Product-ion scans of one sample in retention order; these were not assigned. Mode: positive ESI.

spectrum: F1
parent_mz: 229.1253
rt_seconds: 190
mz_values: [81.0418, 91.0263, 93.0415, 95.0582, 105.0425, 107.0604, 119.0612, 121.0768, 127.0085, 140.0256, 141.0281, 145.0795, 149.0718, 156.0731, 161.0780, 167.0404, 168.0425, 169.0452, 185.0514, 186.0554, 213.0462, 229.1255]
intensity_values: [3, 3, 6, 3, 5, 6, 8, 5, 8, 20, 3, 3, 3, 3, 8, 100, 9, 3, 35, 8, 4, 20]

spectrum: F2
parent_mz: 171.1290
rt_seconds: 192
mz_values: [72.0137, 73.0186, 77.0104, 81.0390, 83.0564, 84.0601, 87.9818, 89.0419, 93.0417, 95.0215, 95.0588, 105.0442, 115.0294, 119.0611, 128.0379, 129.0449, 155.0352, 169.0262, 171.1288]
intensity_values: [100, 1, 1, 2, 22, 1, 1, 14, 2, 1, 1, 2, 2, 2, 2, 1, 2, 1, 21]

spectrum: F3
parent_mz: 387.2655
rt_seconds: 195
mz_values: [107.0241, 120.0568, 123.0927, 126.0003, 130.0391, 133.0789, 143.0625, 158.0977, 178.1006, 179.1048, 185.0764, 196.1116, 205.1134, 206.1165, 207.1172, 216.1349, 223.1242, 229.0716, 330.1949, 331.2004, 342.2048, 343.2045]
intensity_values: [1, 2, 1, 1, 1, 1, 1, 1, 25, 2, 2, 2, 100, 10, 1, 2, 1, 1, 4, 1, 3, 1]

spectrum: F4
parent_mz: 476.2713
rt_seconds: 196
mz_values: [95.0330, 219.1226, 229.0819, 231.0971, 267.1571, 271.1338, 283.1573, 313.1799, 314.1884, 315.1926, 341.1738, 372.2557, 373.2044, 374.2076, 375.2111, 389.2003, 390.2043, 432.2800, 433.2834, 434.2841, 459.3059, 476.2711]
intensity_values: [9, 1, 1, 1, 1, 2, 1, 13, 10, 3, 1, 3, 100, 26, 4, 4, 1, 60, 18, 2, 1, 3]

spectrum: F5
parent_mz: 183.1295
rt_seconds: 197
mz_values: [72.0502, 73.0543, 77.0075, 79.0258, 81.0405, 91.0256, 93.0421, 95.0215, 95.0587, 105.0421, 109.0748, 115.0324, 117.0438, 119.0597, 121.0343, 128.0409, 129.0427, 137.0717, 153.0015, 155.0144, 165.0008, 165.0717]
intensity_values: [100, 11, 8, 17, 27, 53, 19, 11, 30, 14, 15, 7, 10, 27, 9, 8, 9, 8, 8, 7, 9, 10]

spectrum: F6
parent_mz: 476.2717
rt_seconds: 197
mz_values: [95.0322, 111.0547, 159.0598, 223.0779, 251.1490, 257.1006, 267.1630, 273.1329, 275.1124, 275.1488, 285.1730, 313.1800, 314.1870, 372.2565, 373.2046, 374.2073, 389.2011, 432.2806, 433.2818, 459.3072, 460.3089, 476.2714]
intensity_values: [9, 4, 4, 12, 9, 9, 6, 3, 22, 6, 4, 10, 9, 3, 100, 26, 4, 52, 16, 13, 5, 3]

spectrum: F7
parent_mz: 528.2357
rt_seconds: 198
mz_values: [179.0297, 185.0801, 185.1102, 186.0875, 223.0781, 229.1383, 239.0451, 253.1066, 257.0564, 263.1107, 273.1352, 275.0669, 275.1121, 277.1207, 277.1652, 294.1419, 295.1418, 331.1486, 397.1697, 422.2680, 423.2812, 482.3531]
intensity_values: [28, 29, 57, 24, 23, 33, 39, 23, 48, 30, 32, 36, 37, 25, 25, 100, 27, 24, 32, 40, 33, 22]

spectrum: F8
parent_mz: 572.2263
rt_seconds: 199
mz_values: [130.0258, 143.9888, 147.0221, 162.0003, 179.0297, 180.0343, 186.0855, 193.1400, 203.1231, 207.1202, 221.1368, 225.1313, 233.0431, 235.1010, 253.0365, 253.1116, 279.0909, 296.1548, 308.0788, 309.0855, 349.0596, 528.3455]
intensity_values: [20, 16, 16, 84, 100, 14, 13, 32, 13, 12, 39, 14, 46, 20, 13, 22, 17, 15, 35, 12, 23, 13]

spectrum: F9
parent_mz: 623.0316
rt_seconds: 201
mz_values: [289.9323, 290.9151, 331.9431, 351.9496, 353.9455, 393.9647, 413.9710, 415.9661, 455.9827, 457.9818, 475.9904, 477.9841, 540.0034, 541.0083, 558.0151, 623.0319]
intensity_values: [6, 4, 10, 7, 5, 18, 9, 10, 18, 6, 18, 36, 90, 10, 30, 100]

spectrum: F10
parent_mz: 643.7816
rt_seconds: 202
mz_values: [118.0608, 130.0415, 132.0570, 136.0519, 159.0703, 160.0737, 183.1300, 187.0682, 274.1053, 284.0914, 287.1273, 288.1307, 302.1018, 302.1379, 304.1541, 326.1610, 403.1717, 431.1653, 495.1674, 496.1692, 594.2385, 630.2383]
intensity_values: [6, 10, 9, 14, 100, 14, 6, 7, 12, 5, 24, 7, 9, 9, 13, 14, 15, 11, 18, 5, 5, 8]

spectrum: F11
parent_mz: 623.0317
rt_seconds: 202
mz_values: [289.9297, 331.9441, 351.9516, 373.9565, 393.9643, 413.9703, 415.9669, 455.9811, 457.9777, 475.9897, 477.9846, 540.0037, 541.0071, 558.0157, 623.0319]
intensity_values: [5, 9, 8, 4, 17, 11, 8, 15, 5, 20, 33, 86, 10, 28, 100]

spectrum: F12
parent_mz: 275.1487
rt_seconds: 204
mz_values: [81.0411, 93.0418, 95.0308, 97.0392, 105.0431, 109.0375, 109.0756, 119.0605, 121.0745, 127.0084, 131.0627, 133.0746, 143.0609, 145.0778, 147.0957, 158.0834, 159.0946, 177.0292, 185.0778, 186.0873, 273.1313, 275.1498]
intensity_values: [18, 9, 9, 10, 14, 9, 12, 18, 11, 22, 14, 12, 10, 9, 25, 11, 20, 9, 19, 10, 13, 100]

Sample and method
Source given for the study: Several mushrooms species
Mass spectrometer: impact HD
Sample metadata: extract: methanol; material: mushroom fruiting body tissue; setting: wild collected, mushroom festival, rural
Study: Mount Pisgah Mushrooms 2019 Samples
Tags: Mushrooms, Mount Pisgah
Repository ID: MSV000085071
